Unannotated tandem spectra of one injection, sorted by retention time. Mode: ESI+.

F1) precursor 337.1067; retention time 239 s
95.087 (8), 116.077 (12), 168.017 (11), 183.037 (8), 187.026 (8), 210.112 (7), 217.092 (10), 300.934 (8), 303.114 (10), 307.961 (9), 308.997 (7), 310.914 (9), 317.070 (7), 321.211 (8), 324.150 (8), 325.827 (9), 330.925 (16), 337.106 (100)

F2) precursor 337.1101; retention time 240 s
125.087 (4), 125.974 (3), 166.096 (4), 170.130 (3), 172.940 (3), 173.078 (4), 187.058 (4), 197.086 (3), 203.919 (4), 212.966 (3), 237.056 (4), 272.004 (3), 274.890 (3), 294.920 (5), 296.058 (4), 304.910 (5), 325.162 (4), 337.106 (100)

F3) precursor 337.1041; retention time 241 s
155.014 (9), 171.116 (6), 211.017 (7), 219.108 (10), 220.975 (6), 222.109 (11), 228.954 (7), 271.090 (10), 284.023 (8), 292.167 (6), 296.083 (10), 315.165 (7), 317.989 (6), 324.150 (24), 328.935 (6), 331.214 (13), 332.239 (12), 337.107 (100)

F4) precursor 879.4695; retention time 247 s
177.054 (22), 326.875 (11), 343.181 (11), 351.082 (13), 434.208 (26), 448.239 (11), 506.221 (14), 507.231 (28), 508.248 (26), 631.311 (63), 632.320 (18), 675.102 (11), 742.969 (11), 748.165 (11), 749.456 (11), 765.723 (12), 836.942 (11), 879.465 (100)

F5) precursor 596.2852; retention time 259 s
100.947 (10), 119.084 (9), 146.058 (10), 213.057 (10), 226.982 (8), 229.915 (9), 343.168 (13), 344.172 (19), 377.081 (10), 449.228 (9), 457.479 (15), 470.244 (11), 506.068 (10), 509.953 (9), 527.006 (10), 593.328 (18), 594.323 (9), 596.292 (100)

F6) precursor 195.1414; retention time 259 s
123.085 (23), 125.960 (22), 131.004 (21), 135.046 (100), 141.018 (31), 179.000 (20), 181.014 (29), 189.034 (18)

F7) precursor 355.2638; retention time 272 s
93.069 (8), 95.083 (7), 119.087 (10), 120.081 (6), 122.109 (6), 157.985 (6), 161.130 (7), 185.080 (6), 198.007 (6), 209.144 (6), 213.163 (12), 245.153 (8), 246.916 (7), 247.170 (7), 259.173 (7), 275.207 (9), 319.246 (8), 355.262 (100)

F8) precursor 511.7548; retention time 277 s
123.122 (9), 129.058 (10), 175.148 (9), 185.017 (9), 203.016 (8), 203.179 (8), 279.035 (11), 293.012 (19), 339.289 (8), 347.067 (8), 387.825 (8), 481.094 (19), 482.087 (10), 491.238 (10), 500.249 (100), 500.752 (55), 501.255 (13), 501.740 (14)

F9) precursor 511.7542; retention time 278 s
142.027 (8), 145.102 (9), 149.135 (14), 219.018 (15), 252.123 (8), 261.031 (9), 279.046 (14), 294.000 (9), 298.064 (8), 372.665 (13), 449.267 (17), 481.047 (8), 481.109 (13), 491.237 (19), 491.742 (22), 500.252 (100), 500.748 (83), 502.244 (15)

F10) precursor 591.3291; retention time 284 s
136.072 (8), 195.089 (9), 297.017 (13), 343.166 (100), 344.173 (27), 345.178 (9), 346.178 (10), 370.128 (11), 408.970 (9), 447.013 (11), 464.221 (24), 465.225 (18), 466.232 (19), 482.159 (10), 541.471 (9), 555.265 (12), 573.295 (9), 589.311 (21)

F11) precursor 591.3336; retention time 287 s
125.962 (7), 225.137 (8), 268.963 (8), 276.052 (7), 299.138 (11), 343.166 (100), 344.169 (9), 356.913 (7), 397.223 (9), 421.365 (7), 436.219 (12), 464.219 (14), 466.211 (8), 529.974 (9), 539.691 (7), 550.015 (8), 589.281 (13), 589.308 (11)

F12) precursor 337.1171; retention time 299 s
105.035 (40), 110.063 (50), 138.879 (40), 206.892 (42), 208.143 (40), 239.072 (54), 243.913 (68), 244.963 (40), 259.027 (42), 265.995 (58), 278.929 (44), 291.016 (50), 293.122 (48), 294.904 (62), 315.135 (92), 319.199 (68), 331.224 (100), 333.240 (40)

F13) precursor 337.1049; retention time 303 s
135.084 (7), 161.085 (7), 190.013 (7), 232.999 (7), 235.956 (7), 249.011 (9), 250.982 (7), 265.137 (8), 269.955 (8), 292.036 (7), 294.995 (7), 322.869 (9), 324.146 (8), 328.995 (10), 331.223 (7), 335.139 (8), 335.182 (7), 337.105 (100)

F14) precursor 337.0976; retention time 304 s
84.956 (60), 109.099 (62), 128.984 (65), 169.100 (82), 174.999 (70), 179.981 (67), 181.981 (100), 196.125 (57), 219.959 (65), 228.978 (53), 234.016 (47), 238.875 (55), 249.891 (82), 258.909 (45), 269.191 (47), 292.203 (47), 292.905 (65), 331.207 (55)

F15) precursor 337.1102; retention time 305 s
125.087 (55), 126.093 (64), 143.047 (68), 158.000 (59), 158.952 (52), 179.016 (50), 238.013 (64), 264.015 (89), 278.737 (55), 287.909 (82), 293.956 (48), 294.999 (64), 295.196 (50), 301.095 (64), 305.074 (48), 319.219 (57), 320.084 (57), 335.226 (100)

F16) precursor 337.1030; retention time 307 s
86.092 (57), 122.065 (68), 124.078 (50), 200.045 (66), 229.087 (82), 248.903 (91), 270.949 (89), 284.687 (100), 287.902 (75), 290.088 (77), 297.223 (57), 303.961 (55), 309.663 (77), 314.206 (52), 329.154 (55), 330.923 (52), 331.212 (52), 335.220 (95)

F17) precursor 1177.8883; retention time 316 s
195.140 (2), 215.179 (3), 275.206 (2), 321.259 (3), 339.270 (5), 340.270 (2), 357.223 (3), 357.281 (100), 358.283 (32), 359.283 (2), 375.292 (17), 376.292 (3), 767.586 (3), 785.594 (54), 786.599 (27), 787.597 (7), 788.611 (2)

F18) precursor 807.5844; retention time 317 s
149.139 (3), 184.071 (4), 337.109 (4), 357.277 (7), 358.298 (3), 413.264 (8), 414.199 (3), 415.282 (100), 415.744 (5), 416.287 (35), 417.288 (7), 418.296 (7), 433.254 (6), 433.293 (18), 437.653 (4), 608.431 (10), 783.012 (4), 796.957 (3)

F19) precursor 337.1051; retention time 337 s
103.021 (8), 107.070 (8), 154.944 (9), 224.998 (9), 261.104 (7), 274.999 (8), 277.129 (8), 290.135 (9), 293.258 (11), 312.061 (8), 315.141 (10), 319.154 (7), 319.199 (7), 324.142 (8), 335.188 (14), 335.214 (16), 335.323 (10), 337.109 (100)

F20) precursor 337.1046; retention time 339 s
83.085 (7), 84.959 (4), 136.930 (5), 149.099 (4), 167.080 (6), 175.112 (6), 246.077 (6), 250.076 (6), 254.106 (8), 256.822 (5), 261.147 (4), 262.890 (5), 303.225 (7), 318.148 (4), 318.175 (4), 326.896 (5), 335.191 (15), 337.107 (100)

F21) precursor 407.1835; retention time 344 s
80.950 (11), 83.084 (7), 111.076 (10), 113.126 (9), 116.936 (9), 133.068 (9), 184.063 (10), 196.117 (10), 196.136 (7), 250.067 (9), 257.086 (7), 279.968 (9), 314.114 (8), 323.774 (9), 333.841 (8), 355.053 (10), 382.039 (11), 407.183 (100)

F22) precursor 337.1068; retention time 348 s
81.067 (7), 111.003 (7), 125.000 (6), 160.921 (7), 166.998 (4), 171.118 (5), 193.039 (7), 197.012 (7), 206.114 (5), 208.138 (5), 211.031 (5), 252.967 (5), 269.973 (7), 290.264 (8), 320.144 (5), 331.220 (5), 335.229 (9), 337.106 (100)

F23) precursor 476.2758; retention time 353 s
195.005 (14), 247.133 (8), 285.049 (8), 286.253 (11), 294.228 (9), 313.278 (25), 317.155 (7), 339.283 (9), 393.083 (9), 415.248 (10), 433.230 (78), 434.249 (11), 435.161 (8), 435.748 (9), 441.518 (12), 458.484 (8), 473.328 (10), 476.280 (100)

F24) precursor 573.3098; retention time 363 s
99.074 (8), 181.005 (9), 182.023 (8), 239.244 (10), 313.212 (8), 313.276 (100), 314.283 (24), 362.852 (10), 413.169 (9), 455.510 (11), 482.471 (13), 500.187 (8), 523.999 (9), 537.038 (12), 537.287 (18), 547.292 (10), 548.552 (9), 555.292 (22)

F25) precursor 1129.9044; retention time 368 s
135.118 (4), 149.134 (4), 163.150 (3), 195.139 (5), 209.154 (3), 245.227 (3), 249.188 (3), 263.203 (3), 323.278 (6), 341.286 (11), 359.297 (100), 360.299 (22), 361.304 (3), 735.597 (6), 736.595 (6), 753.606 (23), 754.611 (14), 755.615 (5)

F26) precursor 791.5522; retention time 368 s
184.075 (6), 359.296 (4), 397.244 (22), 398.239 (6), 415.251 (37), 416.252 (3), 433.264 (64), 434.266 (10), 435.270 (3), 451.274 (100), 452.278 (26), 453.282 (8), 576.365 (4), 585.899 (3), 736.568 (4), 756.516 (4), 773.080 (6), 791.556 (51)

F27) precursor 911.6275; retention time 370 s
127.037 (4), 136.085 (4), 148.083 (5), 273.183 (4), 338.980 (4), 380.173 (6), 424.715 (4), 478.351 (6), 569.139 (4), 569.291 (4), 623.322 (5), 635.196 (5), 696.971 (4), 725.747 (5), 726.884 (4), 820.532 (4), 907.675 (4), 911.630 (100)

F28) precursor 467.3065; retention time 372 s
81.032 (7), 104.097 (11), 112.989 (9), 142.940 (7), 214.035 (9), 285.168 (8), 295.325 (10), 302.218 (10), 312.332 (7), 327.286 (15), 394.813 (7), 395.767 (8), 422.242 (7), 426.149 (8), 427.829 (6), 450.305 (9), 465.262 (7), 467.310 (100)

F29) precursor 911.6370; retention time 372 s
98.913 (7), 104.105 (7), 147.097 (8), 153.102 (7), 177.151 (9), 317.059 (8), 321.079 (7), 330.116 (6), 331.210 (6), 484.995 (6), 509.032 (8), 565.019 (7), 600.139 (8), 607.913 (7), 629.294 (9), 689.294 (6), 762.665 (7), 911.635 (100)

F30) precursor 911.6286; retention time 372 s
86.095 (6), 184.073 (7), 397.238 (5), 409.075 (7), 415.927 (7), 421.734 (6), 431.044 (7), 433.058 (6), 437.210 (9), 610.348 (7), 714.125 (5), 844.092 (7), 868.347 (6), 877.089 (7), 893.673 (7), 907.631 (6), 909.573 (6), 911.639 (100)

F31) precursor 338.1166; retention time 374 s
127.114 (12), 145.039 (15), 155.002 (13), 159.032 (14), 170.980 (16), 177.127 (10), 215.998 (10), 217.975 (12), 247.108 (12), 256.109 (16), 278.966 (10), 291.895 (9), 312.947 (9), 316.116 (10), 328.908 (13), 332.976 (12), 338.112 (100)

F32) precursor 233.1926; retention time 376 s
86.962 (6), 117.067 (9), 117.969 (7), 121.099 (7), 138.100 (5), 186.103 (7), 190.176 (8), 210.912 (7), 211.090 (7), 217.162 (31), 218.161 (11), 233.193 (100)

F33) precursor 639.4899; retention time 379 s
321.215 (16), 337.102 (2), 339.223 (94), 340.226 (14), 341.240 (3), 355.216 (2), 357.233 (100), 358.132 (2), 358.237 (17), 359.239 (3), 362.235 (4), 375.245 (46), 376.248 (7), 639.489 (88)

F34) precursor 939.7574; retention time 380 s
321.206 (4), 323.251 (5), 339.224 (54), 340.228 (10), 345.236 (9), 345.265 (5), 355.223 (4), 357.233 (56), 358.230 (11), 375.243 (35), 376.252 (13), 557.841 (6), 638.420 (4), 639.415 (4), 639.488 (100), 640.429 (6), 640.489 (40), 641.491 (14)

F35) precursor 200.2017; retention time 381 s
83.087 (7), 139.121 (11), 147.967 (7), 155.974 (5), 160.063 (7), 168.098 (5), 182.193 (13), 200.203 (100)

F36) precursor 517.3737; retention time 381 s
104.110 (10), 125.007 (3), 184.073 (23), 258.120 (4), 312.127 (3), 317.065 (3), 349.183 (3), 383.329 (3), 406.257 (3), 425.221 (4), 441.144 (4), 459.244 (4), 468.198 (4), 472.998 (3), 479.205 (3), 480.232 (3), 514.388 (3), 517.373 (100)

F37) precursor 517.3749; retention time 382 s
104.106 (13), 154.020 (6), 175.151 (5), 184.075 (26), 202.893 (4), 208.996 (6), 306.133 (5), 323.288 (7), 339.299 (4), 355.200 (5), 368.258 (6), 406.925 (4), 428.774 (5), 465.208 (7), 476.163 (4), 490.544 (6), 496.385 (4), 517.369 (100)

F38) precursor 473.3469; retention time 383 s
117.068 (5), 117.095 (10), 175.089 (4), 175.132 (5), 204.886 (4), 225.118 (5), 261.225 (4), 285.191 (5), 297.136 (4), 299.260 (5), 313.279 (9), 335.189 (4), 378.105 (5), 430.234 (5), 457.334 (6), 471.215 (4), 471.335 (4), 473.349 (100)

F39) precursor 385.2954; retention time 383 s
138.950 (5), 140.070 (7), 149.101 (6), 210.137 (7), 262.866 (6), 295.093 (5), 303.162 (8), 304.197 (4), 315.104 (6), 324.219 (6), 336.957 (9), 337.336 (6), 338.097 (7), 339.213 (5), 355.081 (7), 355.177 (6), 364.829 (5), 385.297 (100)

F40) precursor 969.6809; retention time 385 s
132.094 (6), 162.908 (6), 177.168 (5), 254.915 (5), 302.980 (6), 328.870 (8), 339.130 (5), 387.038 (5), 475.213 (6), 481.819 (8), 490.774 (6), 503.279 (8), 569.843 (7), 577.277 (8), 581.169 (6), 680.607 (7), 932.269 (8), 969.669 (100)

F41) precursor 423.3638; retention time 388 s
81.069 (15), 121.099 (14), 147.121 (15), 163.153 (12), 177.164 (15), 201.163 (20), 203.178 (17), 215.181 (18), 216.188 (13), 217.195 (14), 269.224 (11), 311.232 (11), 313.254 (11), 329.843 (11), 389.238 (13), 405.357 (33), 421.318 (12), 423.367 (100)

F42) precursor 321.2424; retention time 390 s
90.064 (5), 95.089 (7), 96.957 (8), 102.980 (7), 113.965 (10), 119.088 (5), 135.122 (7), 139.987 (6), 141.985 (6), 160.117 (6), 216.195 (5), 230.989 (7), 240.168 (6), 303.110 (5), 306.210 (5), 308.212 (9), 309.199 (7), 321.244 (100)

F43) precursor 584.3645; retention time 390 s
82.073 (9), 155.011 (9), 311.251 (11), 314.831 (9), 353.320 (13), 413.241 (11), 512.013 (12), 516.348 (8), 541.753 (9), 543.330 (14), 544.353 (17), 559.331 (13), 561.349 (100), 562.355 (32), 562.760 (11), 563.355 (10), 579.357 (37), 580.356 (16)

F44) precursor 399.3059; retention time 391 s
101.094 (6), 123.120 (7), 127.074 (6), 175.064 (6), 177.051 (6), 198.968 (6), 201.069 (6), 225.166 (6), 264.941 (6), 299.168 (8), 338.854 (9), 356.992 (10), 363.181 (5), 366.996 (6), 367.260 (6), 371.230 (7), 397.371 (6), 399.310 (100)

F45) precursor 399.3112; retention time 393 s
80.949 (6), 85.030 (8), 115.964 (8), 153.129 (9), 225.009 (8), 269.144 (7), 299.169 (8), 323.302 (8), 330.148 (8), 340.223 (11), 355.025 (10), 361.010 (8), 361.130 (8), 367.017 (8), 379.306 (9), 379.788 (8), 387.718 (7), 399.311 (100)

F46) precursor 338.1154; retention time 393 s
139.040 (20), 149.134 (17), 164.102 (22), 170.948 (26), 217.031 (21), 227.119 (24), 236.922 (17), 249.126 (53), 250.866 (20), 264.824 (23), 271.120 (23), 278.935 (25), 327.102 (22), 329.201 (21), 333.093 (24), 336.199 (19), 338.115 (100)

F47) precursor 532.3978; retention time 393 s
86.098 (65), 120.969 (67), 176.865 (51), 195.008 (55), 241.134 (45), 247.248 (45), 261.182 (41), 274.230 (65), 324.849 (41), 337.280 (63), 398.149 (82), 478.222 (100), 480.685 (47), 483.073 (63), 487.490 (47), 495.345 (69), 505.079 (41), 530.260 (43)

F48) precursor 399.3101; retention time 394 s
116.981 (6), 153.060 (6), 153.089 (6), 201.043 (5), 204.975 (5), 211.929 (6), 223.041 (6), 247.945 (4), 248.964 (5), 261.031 (5), 283.278 (7), 317.207 (5), 332.938 (4), 338.095 (6), 341.996 (4), 354.900 (5), 377.218 (7), 399.309 (100)

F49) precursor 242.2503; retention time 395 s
85.106 (31), 95.086 (20), 127.113 (18), 165.024 (16), 169.954 (18), 209.099 (26), 216.121 (21), 242.251 (100)

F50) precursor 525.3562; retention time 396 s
106.052 (10), 114.052 (9), 117.095 (10), 173.025 (11), 184.075 (22), 190.967 (10), 193.199 (9), 341.307 (70), 342.314 (14), 353.313 (18), 354.300 (17), 406.250 (9), 421.284 (12), 422.274 (12), 434.858 (9), 508.307 (16), 522.370 (13), 525.354 (100)

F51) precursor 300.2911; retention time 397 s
98.105 (5), 131.088 (5), 133.098 (5), 136.933 (7), 147.024 (5), 168.098 (7), 210.876 (5), 227.188 (8), 228.189 (9), 239.236 (9), 240.239 (6), 249.163 (7), 266.169 (10), 282.281 (8), 283.259 (12), 287.704 (6), 296.194 (5), 300.293 (100)

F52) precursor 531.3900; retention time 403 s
125.135 (6), 128.940 (6), 181.004 (8), 206.937 (7), 239.079 (7), 239.228 (7), 263.238 (6), 266.959 (10), 271.050 (9), 278.906 (6), 337.169 (7), 337.209 (18), 343.304 (6), 354.764 (7), 355.214 (9), 483.314 (7), 529.283 (8), 531.391 (100)

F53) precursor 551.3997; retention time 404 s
95.083 (7), 167.022 (7), 184.072 (5), 199.806 (6), 206.128 (13), 243.138 (8), 337.166 (5), 337.208 (22), 338.206 (12), 364.135 (5), 374.261 (100), 374.762 (45), 375.263 (16), 375.738 (5), 376.256 (7), 377.268 (5), 395.274 (6), 548.299 (4)

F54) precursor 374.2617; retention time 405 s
81.071 (3), 105.072 (5), 121.063 (7), 123.119 (4), 131.004 (17), 137.100 (4), 137.134 (4), 149.002 (4), 181.162 (5), 183.142 (4), 206.122 (6), 207.131 (4), 263.245 (10), 337.208 (13), 338.215 (4), 339.217 (4), 355.221 (7), 374.259 (100)

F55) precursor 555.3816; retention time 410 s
128.956 (71), 161.133 (63), 167.981 (94), 185.023 (89), 185.990 (66), 262.255 (74), 275.254 (89), 391.715 (74), 412.807 (89), 415.013 (63), 450.304 (63), 465.237 (60), 467.109 (69), 473.129 (80), 473.346 (100), 504.096 (89), 532.863 (77), 552.394 (86)

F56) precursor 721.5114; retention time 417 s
184.074 (8), 247.176 (9), 278.863 (6), 282.282 (11), 313.280 (6), 315.913 (8), 335.138 (8), 348.273 (7), 360.243 (7), 361.071 (7), 367.134 (9), 368.216 (7), 396.817 (7), 439.018 (8), 469.369 (6), 478.330 (6), 718.314 (10), 721.510 (100)

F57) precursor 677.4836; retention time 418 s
125.004 (7), 167.983 (8), 184.074 (29), 200.955 (8), 306.292 (7), 408.286 (8), 418.320 (7), 454.294 (9), 534.269 (7), 536.548 (10), 537.464 (11), 538.514 (38), 539.469 (7), 539.521 (14), 592.056 (7), 621.558 (8), 640.149 (8), 677.483 (100)

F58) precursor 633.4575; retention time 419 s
104.105 (4), 174.999 (5), 252.281 (3), 274.094 (3), 284.161 (4), 296.987 (3), 323.091 (4), 337.101 (4), 346.804 (3), 419.120 (3), 426.837 (4), 480.214 (4), 494.526 (3), 559.056 (3), 590.293 (5), 624.352 (3), 631.405 (3), 633.461 (100)

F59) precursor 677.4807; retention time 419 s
184.072 (42), 187.057 (8), 219.059 (8), 282.282 (10), 301.261 (10), 312.939 (10), 428.754 (13), 495.443 (10), 535.475 (12), 537.438 (10), 537.504 (11), 538.525 (35), 539.526 (30), 540.536 (9), 634.313 (8), 670.357 (8), 675.537 (8), 677.490 (100)

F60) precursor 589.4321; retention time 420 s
75.045 (3), 104.105 (4), 133.087 (3), 178.820 (4), 184.073 (4), 206.034 (3), 299.145 (4), 343.161 (5), 347.209 (3), 376.173 (3), 389.178 (4), 445.296 (4), 475.223 (4), 542.246 (4), 586.281 (4), 586.926 (4), 587.382 (5), 589.436 (100)

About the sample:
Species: Homo sapiens
Mass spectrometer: impact
This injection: method: C18 reverse phase, ESI positive, Maxis Impact HD; clinical group: healthy; extract: ethanol-water (9:1); material: feces; time: day 0
Project: Malawi Legume Study
